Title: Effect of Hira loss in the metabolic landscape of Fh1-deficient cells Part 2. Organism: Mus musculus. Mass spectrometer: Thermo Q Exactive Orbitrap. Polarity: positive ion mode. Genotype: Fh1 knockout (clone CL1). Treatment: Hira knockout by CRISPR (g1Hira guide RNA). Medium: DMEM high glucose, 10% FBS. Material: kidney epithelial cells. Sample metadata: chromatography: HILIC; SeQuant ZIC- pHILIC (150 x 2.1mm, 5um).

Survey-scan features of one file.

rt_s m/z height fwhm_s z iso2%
221 167.083 2.2e6 13 - -
223 83.060 2.9e6 16 - -
225 121.084 1.1e7 8 - -
225 83.060 2.4e6 6 - -
239 83.060 2.4e6 8 - -
240 86.096 7.5e6 8 - -
240 118.086 3.6e6 10 - -
243 173.128 1.8e6 6 - -
245 130.050 3.7e6 16 - -
248 104.071 2.6e6 7 - -
249 86.096 3.9e7 7 - -
250 171.113 9.4e6 24 - -
252 132.106 1.7e6 12 - -
253 173.128 4.9e6 19 1 -
253 87.100 2.5e6 16 - -
254 132.102 3.8e8 19 1 -
255 241.079 4.3e6 16 1 -
258 162.076 2.1e7 6 - -
258 219.097 7.4e6 23 1 -
260 204.123 7.9e7 20 1 1
264 162.076 3.6e7 13 1 1
264 130.050 9.7e6 15 1 -
264 116.071 1.8e6 15 1 22
272 370.233 2.0e6 55 - -
273 118.086 1.8e8 19 1 1
273 119.090 9.9e6 10 1 -
275 119.090 1.1e7 16 1 -
277 235.165 2.1e6 13 1 -
278 86.096 4.8e7 13 1 -
279 132.107 2.3e6 19 - -
282 86.096 4.7e7 5 1 -
282 132.098 2.1e6 9 - -
283 189.087 3.1e6 25 1 -
285 171.113 1.0e7 78 - -
285 83.060 3.5e6 44 - -
288 133.105 7.6e6 6 - -
289 102.055 1.7e6 8 - -
293 150.052 1.8e6 15 - -
294 134.035 3.3e6 19 1 6
295 150.058 2.1e8 19 1 5
295 133.032 6.3e7 19 1 4
295 104.053 1.4e7 19 1 6
295 151.061 1.2e7 19 1 5
297 102.055 2.7e6 14 - -
297 148.043 1.8e6 21 1 38
299 445.165 3.1e6 64 1 -
311 139.050 1.9e6 9 - -
313 159.092 2.1e6 14 1 4
317 205.097 5.6e7 19 1 1
317 188.071 4.0e7 19 1 1
317 416.185 2.8e6 19 1 5
322 139.050 3.4e6 24 1 -
345 104.071 4.9e6 47 - -
346 83.060 2.2e6 11 - -
347 166.107 4.1e6 6 - -
347 126.136 4.1e6 6 - -
350 72.081 4.5e6 10 - -
351 194.084 5.4e6 266 1 5
351 166.107 4.9e6 13 1 -
352 126.136 1.1e7 5 - -
357 356.218 2.0e6 33 1 4
358 118.086 1.1e8 10 1 -
358 126.136 2.7e7 6 - -
358 171.113 1.0e7 23 - -
361 83.060 3.4e6 39 - -
362 118.086 1.3e8 13 1 -
362 72.081 1.5e7 20 1 -
362 127.140 2.1e6 10 - -
365 116.071 1.6e6 6 - -
366 127.140 2.5e6 5 1 -
366 159.113 1.8e6 21 1 -
369 80.131 7.9e6 14 1 -
370 126.136 4.7e7 18 1 1
370 119.090 5.9e6 5 - -
370 104.071 3.4e6 25 - -
372 170.092 2.2e7 25 1 -
372 72.081 8.2e6 10 - -
372 119.090 4.2e6 8 - -
372 124.087 2.0e6 34 - -
376 173.092 1.9e6 44 1 -
377 117.074 2.2e6 5 - -
387 70.065 2.2e6 6 1 -
392 116.071 2.1e8 11 1 -
394 70.065 3.1e6 6 - -
395 117.074 1.2e7 24 1 1
395 327.158 4.2e6 33 1 4
395 116.067 1.9e6 11 - -
396 116.066 1.9e6 10 - -
398 104.071 2.3e6 13 - -
406 83.060 2.8e6 37 - -
413 171.113 7.5e6 35 - -
415 134.081 1.8e6 10 - -
432 83.060 2.5e6 5 - -
433 116.071 1.8e6 15 - -
435 104.071 4.1e6 33 - -
437 171.113 7.5e6 10 - -
438 333.169 7.2e6 20 1 5
438 212.118 1.9e6 59 - -
440 122.081 3.0e7 19 1 -
440 128.070 2.0e6 9 1 -
